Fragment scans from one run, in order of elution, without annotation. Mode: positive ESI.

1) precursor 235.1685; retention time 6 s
71.8754 = 177 | 102.9712 = 152 | 126.1356 = 131 | 151.0688 = 246 | 163.1895 = 155 | 165.1189 = 179 | 173.2219 = 160 | 175.0208 = 264 | 179.1118 = 999 | 180.2074 = 124 | 184.8396 = 129 | 185.7853 = 125 | 191.0181 = 351 | 192.9841 = 278 | 206.0956 = 125 | 206.9401 = 166 | 207.9572 = 147 | 224.9402 = 126 | 225.9888 = 139 | 228.0412 = 151

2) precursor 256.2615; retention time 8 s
67.9826 = 176 | 85.0031 = 313 | 98.1081 = 157 | 99.0903 = 183 | 100.0625 = 173 | 106.9993 = 283 | 107.9725 = 176 | 138.9685 = 220 | 140.0462 = 262 | 168.9416 = 192 | 203.1684 = 150 | 214.9519 = 267 | 220.0788 = 349 | 231.2736 = 151 | 236.2390 = 177 | 237.1485 = 350 | 238.2241 = 999 | 239.1118 = 690 | 240.0605 = 154

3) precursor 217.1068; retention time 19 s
58.0552 = 32 | 98.9473 = 27 | 104.9612 = 42 | 106.9752 = 84 | 129.0079 = 150 | 129.9682 = 100 | 137.0244 = 64 | 142.1397 = 44 | 155.1568 = 999 | 158.1036 = 116 | 173.1713 = 417 | 174.0328 = 88 | 176.0479 = 107 | 199.2362 = 550 | 200.0206 = 61

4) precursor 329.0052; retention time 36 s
99.0285 = 42 | 171.0299 = 24 | 173.1918 = 23 | 175.0115 = 175 | 183.1469 = 131 | 186.9709 = 27 | 197.1058 = 78 | 209.1410 = 21 | 212.2120 = 33 | 219.2099 = 22 | 244.9682 = 25 | 251.0865 = 509 | 253.0145 = 999 | 263.2881 = 22 | 264.9696 = 21 | 266.2895 = 26 | 269.1906 = 28 | 273.2198 = 29 | 284.1269 = 24 | 285.0923 = 53 | 293.2743 = 33 | 311.3424 = 124

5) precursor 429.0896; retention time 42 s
99.0827 = 35 | 147.0295 = 29 | 208.9172 = 156 | 270.1931 = 29 | 271.2191 = 75 | 309.1431 = 62 | 311.2650 = 36 | 319.0277 = 878 | 320.1989 = 65 | 328.8846 = 33 | 340.1596 = 112 | 341.0397 = 999 | 342.1248 = 46 | 343.1728 = 35 | 358.9466 = 118 | 359.9881 = 44 | 368.9502 = 69 | 371.0866 = 80 | 383.4185 = 83 | 384.9854 = 139 | 412.2506 = 83 | 413.2252 = 46

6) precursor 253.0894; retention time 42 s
59.0578 = 170 | 99.0229 = 210 | 129.0133 = 207 | 131.0186 = 136 | 135.1672 = 99 | 143.1902 = 293 | 151.0302 = 101 | 152.9151 = 112 | 159.1747 = 125 | 174.9531 = 479 | 176.9404 = 209 | 179.0047 = 144 | 189.2106 = 118 | 193.1787 = 113 | 195.0836 = 276 | 196.1970 = 193 | 197.1554 = 271 | 209.2156 = 139 | 217.2467 = 208 | 226.9240 = 167 | 235.2674 = 999 | 235.9920 = 184

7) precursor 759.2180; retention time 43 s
225.0836 = 228 | 262.9364 = 193 | 280.9963 = 999 | 282.0483 = 694 | 283.9493 = 97 | 341.0609 = 147 | 341.9644 = 215 | 355.2045 = 117 | 355.9432 = 95 | 429.1227 = 307 | 430.0284 = 150 | 502.9606 = 725 | 504.1526 = 938 | 520.4304 = 152 | 577.8285 = 48 | 598.4841 = 111 | 605.6143 = 299 | 674.3692 = 88 | 696.9235 = 169 | 727.9243 = 477 | 729.3406 = 49 | 741.1988 = 187

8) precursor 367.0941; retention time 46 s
114.9988 = 76 | 207.2007 = 118 | 222.1544 = 105 | 241.2195 = 132 | 249.1870 = 141 | 251.2802 = 113 | 260.1338 = 68 | 262.8666 = 87 | 269.0993 = 134 | 285.2202 = 55 | 286.9403 = 52 | 291.9879 = 105 | 305.2426 = 145 | 307.0310 = 183 | 308.9489 = 999 | 321.6552 = 67 | 322.9138 = 80 | 326.9852 = 56 | 331.3268 = 116 | 340.0837 = 230 | 348.9808 = 554 | 349.6692 = 44

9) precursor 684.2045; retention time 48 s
221.0854 = 26 | 225.0341 = 34 | 267.0378 = 59 | 339.2831 = 82 | 341.0906 = 95 | 355.1787 = 302 | 429.1197 = 999 | 445.0742 = 25 | 475.3377 = 25 | 481.3801 = 26 | 499.5573 = 41 | 553.5631 = 44 | 563.6096 = 60 | 640.9290 = 32 | 642.6605 = 43 | 657.8901 = 36 | 665.8641 = 158 | 667.2996 = 70

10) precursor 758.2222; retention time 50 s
221.0773 = 61 | 266.2206 = 43 | 281.0878 = 999 | 295.0817 = 73 | 298.9810 = 320 | 299.8682 = 60 | 302.0598 = 186 | 340.9947 = 48 | 355.0452 = 58 | 359.2570 = 217 | 415.2032 = 166 | 429.1202 = 927 | 503.2941 = 656 | 598.9494 = 32 | 643.8694 = 48 | 660.0018 = 62 | 671.5582 = 116 | 672.4709 = 112 | 712.1293 = 169 | 741.3077 = 47

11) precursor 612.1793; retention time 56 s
168.1450 = 23 | 281.1598 = 29 | 282.1213 = 99 | 286.9943 = 57 | 298.1578 = 30 | 310.1086 = 59 | 355.1513 = 337 | 356.0710 = 235 | 357.1206 = 999 | 371.1617 = 81 | 378.3733 = 75 | 388.2504 = 31 | 509.4337 = 44 | 548.8549 = 71 | 552.5875 = 82 | 568.2098 = 61 | 568.9404 = 51 | 577.0295 = 22 | 579.3303 = 129 | 594.3066 = 110 | 595.4632 = 165 | 602.8918 = 105

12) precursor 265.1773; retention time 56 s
81.0470 = 25 | 123.0276 = 65 | 136.9910 = 73 | 161.0414 = 68 | 163.0936 = 56 | 169.0938 = 34 | 176.9103 = 81 | 193.1976 = 28 | 206.0737 = 999 | 206.8216 = 65 | 211.0181 = 49 | 220.2694 = 23 | 222.0126 = 102 | 223.2808 = 78 | 229.2100 = 64 | 237.1548 = 73 | 238.0995 = 31 | 239.1353 = 129 | 239.8812 = 35 | 247.1731 = 584 | 248.1484 = 49 | 249.3054 = 47

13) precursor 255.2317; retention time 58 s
74.0946 = 35 | 95.0666 = 52 | 110.8584 = 39 | 125.1479 = 75 | 126.9788 = 134 | 135.0532 = 63 | 139.1201 = 54 | 143.1396 = 36 | 151.0786 = 115 | 153.0513 = 92 | 157.1526 = 107 | 159.1185 = 76 | 163.1522 = 176 | 167.1174 = 38 | 183.0807 = 74 | 195.0178 = 100 | 196.2110 = 37 | 196.9581 = 44 | 209.2097 = 236 | 223.2528 = 42 | 228.1726 = 43 | 237.2105 = 999

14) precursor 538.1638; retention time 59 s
279.1832 = 72 | 282.1786 = 105 | 283.0554 = 370 | 307.3682 = 53 | 339.2781 = 52 | 343.1224 = 66 | 353.3185 = 67 | 407.2603 = 100 | 418.2866 = 61 | 420.8917 = 39 | 435.7091 = 36 | 439.9781 = 66 | 448.5292 = 41 | 475.9854 = 76 | 478.5085 = 179 | 494.9492 = 40 | 505.2346 = 763 | 515.9091 = 40 | 519.7375 = 54 | 520.5378 = 304 | 521.2954 = 999 | 530.3693 = 79

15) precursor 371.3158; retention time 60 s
111.1095 = 38 | 129.0429 = 333 | 140.0534 = 48 | 146.1190 = 31 | 146.9221 = 183 | 164.8991 = 31 | 228.9546 = 49 | 239.8838 = 41 | 241.2377 = 172 | 249.2720 = 68 | 259.2270 = 999 | 268.2820 = 82 | 311.3735 = 53 | 312.3139 = 61 | 326.2492 = 70 | 327.2520 = 64 | 344.2893 = 33 | 344.9937 = 40 | 353.3340 = 203 | 355.1486 = 942 | 356.1370 = 80 | 362.6883 = 145

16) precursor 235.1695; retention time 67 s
95.0808 = 163 | 128.9324 = 233 | 134.9697 = 58 | 136.9743 = 44 | 164.9454 = 79 | 175.1394 = 332 | 179.1066 = 999 | 189.1259 = 251 | 191.1738 = 115 | 193.1200 = 117 | 195.1675 = 87 | 203.0926 = 123 | 207.2124 = 238 | 217.1272 = 726

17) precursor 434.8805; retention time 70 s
165.0508 = 70 | 185.1888 = 79 | 210.9808 = 112 | 219.0580 = 98 | 272.7663 = 95 | 276.3385 = 61 | 300.0504 = 53 | 313.3620 = 93 | 315.2324 = 47 | 320.9656 = 226 | 322.9751 = 999 | 324.0476 = 48 | 324.9129 = 318 | 350.7695 = 166 | 372.4039 = 64 | 374.8851 = 145 | 377.4231 = 90 | 381.3823 = 135 | 390.2888 = 130 | 391.0512 = 77 | 399.4878 = 57 | 417.1995 = 151

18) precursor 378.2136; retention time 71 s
109.1083 = 51 | 141.0047 = 179 | 143.0624 = 76 | 220.2370 = 147 | 236.0076 = 98 | 256.8902 = 97 | 261.2812 = 165 | 280.0237 = 264 | 292.9421 = 189 | 300.7306 = 325 | 319.0847 = 151 | 336.3119 = 120 | 348.1800 = 93 | 360.1057 = 626 | 361.1323 = 999 | 362.0479 = 82

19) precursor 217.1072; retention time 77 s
110.9601 = 42 | 115.9235 = 25 | 129.0458 = 223 | 130.0116 = 129 | 147.0533 = 237 | 155.1413 = 680 | 156.8284 = 288 | 157.9489 = 119 | 171.0971 = 52 | 173.1313 = 635 | 175.0829 = 64 | 199.0929 = 999 | 199.9690 = 114

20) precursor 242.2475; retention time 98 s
116.1069 = 12 | 140.9595 = 23 | 149.1958 = 11 | 183.1805 = 12 | 220.2000 = 12 | 224.8969 = 102 | 242.2478 = 999

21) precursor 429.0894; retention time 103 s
129.0188 = 38 | 209.0503 = 145 | 269.2089 = 59 | 270.2903 = 39 | 271.3046 = 34 | 286.2071 = 43 | 291.3462 = 45 | 317.3260 = 91 | 319.0507 = 732 | 320.0227 = 99 | 323.2169 = 41 | 328.8312 = 53 | 340.3780 = 66 | 341.0705 = 999 | 359.0299 = 320 | 359.9043 = 34 | 366.0002 = 43 | 369.0747 = 53 | 383.4421 = 64 | 407.6889 = 59 | 411.1568 = 73 | 412.3524 = 52

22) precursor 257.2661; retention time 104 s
59.0421 = 69 | 110.1163 = 76 | 111.9864 = 128 | 126.9804 = 89 | 158.1074 = 73 | 165.0096 = 369 | 173.1544 = 166 | 177.1349 = 83 | 197.1174 = 376 | 198.1432 = 56 | 198.9327 = 114 | 200.2257 = 112 | 211.1390 = 427 | 212.8524 = 327 | 215.0010 = 104 | 216.9988 = 107 | 222.2409 = 208 | 225.2609 = 217 | 229.1368 = 267 | 239.0146 = 999 | 240.2083 = 79

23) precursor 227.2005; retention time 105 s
85.0729 = 72 | 95.0252 = 40 | 96.1141 = 33 | 97.0461 = 66 | 105.0394 = 33 | 112.9264 = 36 | 119.0009 = 65 | 128.9276 = 91 | 135.1336 = 26 | 169.1773 = 283 | 191.2319 = 202 | 209.1182 = 999 | 210.1407 = 77

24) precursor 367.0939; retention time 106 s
97.0671 = 138 | 116.9907 = 58 | 128.9992 = 109 | 153.1143 = 66 | 164.9734 = 74 | 175.1248 = 87 | 207.1207 = 215 | 217.1410 = 80 | 235.2234 = 141 | 240.0772 = 57 | 269.1863 = 124 | 289.1234 = 133 | 295.2802 = 61 | 306.9321 = 115 | 309.1576 = 999 | 323.1439 = 247 | 324.9474 = 194 | 339.3514 = 97 | 340.1665 = 258 | 341.1110 = 69 | 349.2209 = 678 | 349.9816 = 187

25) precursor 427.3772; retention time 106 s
99.1261 = 37 | 111.0024 = 44 | 129.0878 = 196 | 185.1764 = 49 | 203.1276 = 53 | 223.2499 = 29 | 251.2690 = 25 | 268.0189 = 52 | 269.1860 = 999 | 271.1429 = 37 | 287.2941 = 186 | 297.1886 = 72 | 314.2897 = 23 | 315.3363 = 404 | 365.2051 = 27 | 400.7657 = 20 | 407.4329 = 24 | 409.2052 = 103 | 410.1384 = 106

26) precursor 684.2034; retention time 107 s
207.1169 = 43 | 281.3457 = 31 | 294.9308 = 33 | 325.2638 = 42 | 341.0360 = 157 | 355.0721 = 226 | 371.1342 = 45 | 429.2122 = 999 | 440.7469 = 33 | 445.1823 = 135 | 507.1317 = 58 | 511.9581 = 25 | 598.0842 = 23 | 636.3530 = 32 | 666.5757 = 23

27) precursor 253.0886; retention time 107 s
59.0449 = 31 | 84.9795 = 52 | 99.0085 = 110 | 111.1325 = 176 | 123.0927 = 124 | 128.9812 = 57 | 139.1325 = 66 | 147.0446 = 69 | 151.1768 = 52 | 169.2104 = 59 | 177.0744 = 230 | 179.1284 = 132 | 193.1379 = 119 | 195.2198 = 76 | 197.1111 = 181 | 198.7655 = 35 | 206.1522 = 38 | 211.0060 = 281 | 225.1510 = 31 | 235.1480 = 999 | 236.2116 = 155

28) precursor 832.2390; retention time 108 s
221.0180 = 99 | 281.0671 = 222 | 295.0804 = 161 | 299.1229 = 133 | 341.1983 = 36 | 355.1241 = 999 | 435.2330 = 102 | 489.1561 = 30 | 503.1760 = 179 | 573.3358 = 52 | 576.8600 = 103 | 603.6363 = 75 | 633.7993 = 200 | 675.8678 = 87 | 742.9180 = 35 | 745.6105 = 335 | 747.1265 = 66 | 748.1387 = 116 | 788.1096 = 104 | 814.2724 = 87 | 815.3488 = 27

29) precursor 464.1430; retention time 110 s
141.1358 = 43 | 216.0150 = 66 | 237.2195 = 23 | 271.1919 = 67 | 276.1273 = 99 | 307.0851 = 41 | 316.0635 = 49 | 330.1766 = 35 | 338.0929 = 80 | 338.9090 = 72 | 378.8754 = 100 | 380.7359 = 41 | 384.9495 = 38 | 404.7065 = 78 | 420.0513 = 150 | 428.0650 = 32 | 429.3408 = 51 | 437.1477 = 41 | 438.1142 = 70 | 442.0388 = 51 | 446.0063 = 64 | 447.2387 = 999

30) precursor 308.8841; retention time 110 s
59.0445 = 77 | 105.0856 = 63 | 116.9496 = 77 | 129.8395 = 75 | 171.0943 = 168 | 179.1156 = 101 | 209.0405 = 200 | 211.1202 = 160 | 225.1983 = 147 | 233.1820 = 55 | 235.1387 = 162 | 249.1700 = 78 | 251.0057 = 132 | 262.8201 = 70 | 265.1008 = 283 | 273.3295 = 372 | 277.0282 = 102 | 281.8811 = 73 | 290.2160 = 146 | 291.3036 = 999 | 292.2067 = 65

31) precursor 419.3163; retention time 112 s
84.9828 = 102 | 127.0025 = 709 | 166.9978 = 153 | 219.1121 = 131 | 259.7136 = 87 | 275.1565 = 999 | 293.2085 = 396 | 295.3335 = 60 | 296.1739 = 62 | 321.0002 = 63 | 328.6939 = 99 | 335.1280 = 117 | 341.0455 = 77 | 358.0830 = 88 | 358.9606 = 221 | 359.7389 = 220 | 361.1480 = 74 | 375.7604 = 170 | 376.9121 = 245 | 392.9265 = 98 | 401.0152 = 697 | 402.4264 = 112

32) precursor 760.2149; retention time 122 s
281.1458 = 743 | 282.7561 = 273 | 343.1733 = 82 | 357.0940 = 184 | 371.3604 = 60 | 429.1442 = 484 | 430.2067 = 348 | 431.2094 = 186 | 503.9839 = 999 | 505.0981 = 221 | 575.7536 = 208 | 589.4322 = 383 | 605.4424 = 42 | 606.6688 = 83 | 635.4890 = 148 | 674.7534 = 180 | 716.5261 = 334 | 743.4423 = 148

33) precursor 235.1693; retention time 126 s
81.1128 = 54 | 137.0535 = 158 | 150.1088 = 71 | 151.1051 = 120 | 161.1197 = 160 | 163.1846 = 234 | 175.1597 = 270 | 179.0078 = 999 | 189.1053 = 233 | 190.0454 = 376 | 192.0340 = 139 | 206.0150 = 90 | 207.2149 = 135 | 217.1451 = 631 | 218.0572 = 45

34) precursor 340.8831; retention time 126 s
83.0719 = 43 | 155.0523 = 87 | 238.9129 = 264 | 243.1869 = 53 | 267.2480 = 171 | 275.2166 = 90 | 279.2707 = 136 | 295.1730 = 72 | 296.9426 = 430 | 322.1473 = 98 | 323.1410 = 999 | 327.0818 = 240

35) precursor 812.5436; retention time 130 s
207.9551 = 503 | 283.9496 = 52 | 341.4017 = 39 | 498.6981 = 103 | 605.7028 = 355 | 627.6948 = 999 | 628.5267 = 38 | 714.7039 = 293 | 724.8050 = 125 | 725.7817 = 328 | 726.8085 = 86 | 750.9843 = 63 | 766.7675 = 111 | 794.3795 = 64

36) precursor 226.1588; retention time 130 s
96.9275 = 52 | 102.0456 = 44 | 102.1117 = 43 | 115.8681 = 43 | 128.9534 = 68 | 137.9015 = 45 | 167.1537 = 218 | 186.9117 = 742 | 195.0045 = 50 | 226.1588 = 999

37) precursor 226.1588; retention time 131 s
111.0796 = 169 | 156.0710 = 110 | 167.0999 = 51 | 170.1658 = 195 | 171.1074 = 332 | 181.1621 = 210 | 190.2357 = 68 | 191.2010 = 79 | 198.2238 = 137 | 208.1955 = 999 | 209.1922 = 971

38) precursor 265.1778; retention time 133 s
59.0543 = 37 | 97.1135 = 29 | 111.1045 = 61 | 121.1517 = 60 | 142.1820 = 59 | 148.9935 = 27 | 165.0930 = 76 | 182.1858 = 34 | 183.1682 = 21 | 195.0501 = 97 | 206.1595 = 999 | 219.2403 = 171 | 222.1383 = 33 | 224.2778 = 73 | 247.1607 = 612 | 248.1104 = 79

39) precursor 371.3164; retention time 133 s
111.1077 = 82 | 123.0641 = 51 | 128.9953 = 245 | 147.0696 = 182 | 196.0732 = 27 | 204.1438 = 88 | 205.2032 = 43 | 214.8203 = 49 | 239.2161 = 41 | 241.2148 = 318 | 257.9584 = 26 | 259.2069 = 526 | 307.3451 = 46 | 311.1274 = 42 | 311.9955 = 54 | 313.1822 = 55 | 326.9953 = 34 | 328.0074 = 32 | 336.1051 = 36 | 353.2259 = 269 | 355.1060 = 999 | 356.1063 = 99

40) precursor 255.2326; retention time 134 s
87.9217 = 61 | 111.0295 = 40 | 122.9692 = 103 | 149.0275 = 68 | 153.0010 = 39 | 160.0254 = 51 | 169.0739 = 119 | 171.0193 = 70 | 178.1661 = 30 | 181.1565 = 89 | 195.2093 = 307 | 196.2458 = 35 | 197.0860 = 58 | 199.1484 = 86 | 209.0823 = 52 | 210.9968 = 94 | 213.2238 = 162 | 214.9052 = 90 | 219.1595 = 368 | 225.1690 = 46 | 237.1501 = 999 | 238.1940 = 308

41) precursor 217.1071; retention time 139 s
111.0864 = 101 | 129.1035 = 84 | 133.1421 = 73 | 157.0232 = 80 | 158.2016 = 59 | 173.1392 = 999 | 199.1219 = 900 | 200.1899 = 113

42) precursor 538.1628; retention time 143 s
281.1024 = 89 | 282.0755 = 135 | 283.0349 = 33 | 451.1075 = 34 | 452.2507 = 35 | 454.0273 = 84 | 465.0919 = 33 | 475.1224 = 29 | 492.4860 = 38 | 494.1731 = 41 | 497.1047 = 34 | 503.8061 = 24 | 505.0622 = 595 | 516.7017 = 40 | 521.1297 = 999 | 522.6618 = 28 | 530.4351 = 82

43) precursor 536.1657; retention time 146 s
91.9710 = 72 | 109.8415 = 60 | 145.0085 = 72 | 147.0669 = 116 | 149.0449 = 538 | 177.1562 = 85 | 182.9331 = 73 | 215.9852 = 71 | 221.0855 = 147 | 223.0627 = 112 | 224.1884 = 67 | 230.7341 = 73 | 281.0512 = 999 | 299.0618 = 738 | 326.9283 = 58 | 326.9648 = 179 | 341.0204 = 124 | 344.9762 = 188 | 359.0287 = 167 | 365.3738 = 62 | 415.0373 = 503 | 418.1671 = 78

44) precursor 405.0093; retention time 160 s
96.9527 = 365 | 176.9648 = 53 | 274.9615 = 756 | 285.0100 = 105 | 289.2011 = 63 | 292.9723 = 439 | 306.9759 = 999 | 311.1737 = 25 | 312.9754 = 40 | 321.3345 = 24 | 323.1101 = 27 | 324.3656 = 29 | 330.1505 = 46 | 342.2814 = 25 | 343.2664 = 43 | 360.2805 = 24 | 361.2366 = 64 | 367.2242 = 29 | 377.3227 = 23 | 387.2179 = 162 | 388.2579 = 41 | 396.7460 = 119

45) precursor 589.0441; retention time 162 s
191.1990 = 20 | 277.2641 = 25 | 395.2043 = 29 | 427.0085 = 999 | 451.2483 = 20 | 467.1249 = 57 | 470.7815 = 23 | 491.0441 = 39 | 536.9247 = 23 | 554.0874 = 56 | 562.9330 = 43 | 571.1587 = 214 | 572.4470 = 66 | 577.0511 = 22 | 578.2397 = 45 | 579.8446 = 54 | 580.8682 = 106

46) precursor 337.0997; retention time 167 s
135.0427 = 29 | 160.0110 = 177 | 160.9422 = 196 | 161.9681 = 999 | 175.1359 = 28 | 176.1059 = 420 | 177.0569 = 149 | 178.0533 = 171 | 203.0971 = 49 | 209.1453 = 33 | 217.1806 = 53 | 218.0038 = 95 | 219.0666 = 418 | 222.1644 = 33 | 232.0017 = 28 | 235.1254 = 115 | 239.1861 = 27 | 277.2690 = 36 | 291.2154 = 75 | 305.2552 = 27 | 309.2189 = 27 | 319.2419 = 351

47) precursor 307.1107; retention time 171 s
85.1037 = 35 | 123.1547 = 31 | 136.0186 = 48 | 149.0092 = 80 | 159.0753 = 40 | 167.0629 = 24 | 171.9573 = 80 | 177.1914 = 26 | 189.0559 = 999 | 190.0406 = 145 | 203.1211 = 36 | 235.0781 = 22 | 243.0787 = 30 | 244.2028 = 24 | 251.1103 = 170 | 261.1945 = 223 | 262.2667 = 33 | 271.2918 = 28 | 273.1822 = 22 | 279.2218 = 35 | 289.1700 = 460 | 290.1673 = 54

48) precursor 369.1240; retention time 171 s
90.0544 = 41 | 91.0537 = 40 | 116.0329 = 52 | 116.0703 = 85 | 160.0426 = 304 | 161.0464 = 163 | 162.0383 = 999 | 176.0706 = 77 | 202.0328 = 60 | 203.0815 = 56 | 208.0965 = 78 | 217.0639 = 101 | 218.0677 = 100 | 219.0589 = 455 | 219.0789 = 30 | 220.0420 = 26 | 221.0458 = 32 | 222.0370 = 163 | 234.0581 = 67 | 236.0525 = 80 | 319.0908 = 62 | 337.1025 = 277

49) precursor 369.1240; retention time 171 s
116.0505 = 32 | 160.0171 = 249 | 160.9989 = 200 | 162.0087 = 999 | 208.0947 = 163 | 209.0850 = 37 | 210.0883 = 46 | 234.0484 = 61 | 337.1381 = 209 | 351.3171 = 36

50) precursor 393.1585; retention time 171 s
105.0343 = 73 | 105.0696 = 64 | 214.8916 = 49 | 265.9690 = 56 | 269.2777 = 62 | 283.0559 = 47 | 290.1577 = 107 | 337.0236 = 999

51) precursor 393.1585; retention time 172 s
149.0567 = 52 | 197.1456 = 105 | 225.2102 = 69 | 251.1678 = 60 | 253.2424 = 55 | 280.2748 = 88 | 281.2457 = 70 | 290.2487 = 52 | 291.2109 = 58 | 294.2623 = 53 | 312.1656 = 53 | 330.3229 = 75 | 335.2119 = 70 | 337.0894 = 739 | 348.2053 = 120 | 349.2899 = 120 | 357.3187 = 171 | 374.2198 = 105 | 375.2458 = 999 | 376.3941 = 348 | 384.4751 = 453 | 385.3490 = 179

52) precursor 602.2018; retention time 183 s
135.9451 = 80 | 215.0412 = 64 | 268.0768 = 982 | 273.1441 = 28 | 367.0816 = 52 | 385.3109 = 83 | 391.3882 = 28 | 407.2359 = 50 | 435.2999 = 40 | 479.2520 = 40 | 485.2979 = 36 | 521.3892 = 78 | 523.4563 = 35 | 538.4108 = 35 | 539.4326 = 121 | 555.5515 = 28 | 557.3865 = 122 | 566.3467 = 72 | 567.4291 = 660 | 584.5299 = 264 | 585.3932 = 999 | 593.2306 = 62

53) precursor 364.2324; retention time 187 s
95.0468 = 60 | 96.9788 = 142 | 98.9614 = 63 | 100.9875 = 89 | 109.0660 = 65 | 113.0580 = 91 | 114.9651 = 193 | 123.0705 = 216 | 125.0010 = 87 | 155.0595 = 82 | 156.9917 = 124 | 165.0992 = 70 | 169.0032 = 218 | 183.0959 = 131 | 243.0966 = 64 | 251.1396 = 89 | 267.1355 = 111 | 290.1581 = 221 | 301.0874 = 999 | 308.1054 = 68 | 319.2916 = 132 | 346.2163 = 815

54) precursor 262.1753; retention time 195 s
144.1053 = 111 | 156.1181 = 30 | 215.2319 = 22 | 217.1511 = 999 | 227.1569 = 22 | 244.0893 = 22

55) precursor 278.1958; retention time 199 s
105.0436 = 253 | 107.0638 = 63 | 126.1286 = 113 | 128.9617 = 266 | 139.9866 = 274 | 191.1895 = 500 | 196.0814 = 333 | 197.0106 = 65 | 205.1602 = 999 | 206.1085 = 178 | 215.1956 = 319 | 217.0865 = 261 | 219.1645 = 610 | 221.1306 = 411 | 232.1588 = 65 | 233.2099 = 474 | 244.2771 = 160 | 246.2233 = 225 | 247.2349 = 147 | 260.2222 = 154 | 261.1625 = 815 | 262.1913 = 65

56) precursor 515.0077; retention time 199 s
104.9921 = 335 | 186.9955 = 999 | 268.9985 = 490

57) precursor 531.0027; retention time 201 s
96.0995 = 46 | 104.9920 = 92 | 142.0658 = 48 | 144.9847 = 156 | 171.0712 = 44 | 186.9954 = 244 | 226.9877 = 999 | 241.0036 = 128 | 268.9986 = 175 | 315.3092 = 41 | 327.7135 = 51 | 385.0957 = 42 | 521.6748 = 45

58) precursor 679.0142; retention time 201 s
181.9473 = 27 | 305.2814 = 80 | 343.3162 = 46 | 377.3490 = 177 | 399.1788 = 131 | 415.2135 = 34 | 423.4494 = 44 | 450.3686 = 70 | 475.2513 = 144 | 489.1366 = 288 | 515.0934 = 999 | 547.2641 = 127 | 575.5214 = 108 | 597.0262 = 234

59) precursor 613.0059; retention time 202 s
215.1559 = 118 | 251.2821 = 102 | 252.1419 = 59 | 280.0582 = 103 | 305.2523 = 59 | 325.2452 = 77 | 357.1620 = 275 | 363.3848 = 158 | 369.4214 = 54 | 411.3568 = 99 | 445.2360 = 52 | 449.2941 = 93 | 484.2343 = 69 | 517.1998 = 71 | 525.1190 = 111 | 531.1810 = 52 | 537.3852 = 53 | 555.1296 = 999 | 568.9840 = 479 | 575.1595 = 180 | 584.6846 = 88 | 587.6918 = 61

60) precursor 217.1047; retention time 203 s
62.9737 = 147 | 83.0667 = 219 | 95.0864 = 129 | 97.0201 = 47 | 98.0539 = 678 | 102.9217 = 52 | 111.1526 = 246 | 113.1389 = 155 | 114.0037 = 47 | 129.1086 = 87 | 155.0919 = 999 | 156.1162 = 319 | 159.1115 = 168 | 170.1211 = 104 | 172.1471 = 160 | 173.1595 = 543 | 173.9965 = 207 | 177.0682 = 87 | 181.1746 = 47 | 187.1670 = 839 | 189.1122 = 76 | 199.1130 = 858

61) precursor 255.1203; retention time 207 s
122.9884 = 135 | 137.0092 = 100 | 181.0541 = 274 | 195.1454 = 999 | 209.2078 = 21 | 223.2050 = 28 | 237.2111 = 167

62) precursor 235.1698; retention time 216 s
121.1416 = 160 | 123.0626 = 34 | 129.0567 = 449 | 134.8629 = 117 | 138.1683 = 94 | 149.0318 = 30 | 162.1685 = 70 | 165.0660 = 68 | 165.9169 = 64 | 175.2090 = 304 | 180.1453 = 164 | 193.0260 = 72 | 207.1911 = 53 | 217.2646 = 999 | 219.1900 = 70

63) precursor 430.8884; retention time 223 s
208.9342 = 132 | 209.9628 = 43 | 210.9922 = 95 | 284.8505 = 116 | 318.9076 = 674 | 320.9244 = 999 | 322.0936 = 41 | 327.1893 = 73 | 335.3297 = 30 | 342.1662 = 62 | 343.1341 = 86 | 351.2267 = 55 | 371.1832 = 30 | 372.4060 = 38 | 373.3910 = 32 | 380.2031 = 29 | 385.2675 = 112 | 387.0374 = 59 | 410.1713 = 36 | 413.1645 = 182 | 414.3600 = 64 | 422.8400 = 87

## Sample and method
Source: Homo sapiens
MS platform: LTQ Orbitrap Velos
Study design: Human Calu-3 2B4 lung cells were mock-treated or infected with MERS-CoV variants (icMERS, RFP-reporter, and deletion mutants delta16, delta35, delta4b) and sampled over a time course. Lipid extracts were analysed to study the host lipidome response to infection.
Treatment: mock infection
Method: lipidomics, positive mode
Time: 0 hours
Material: Calu-3 2B4 cells
Project: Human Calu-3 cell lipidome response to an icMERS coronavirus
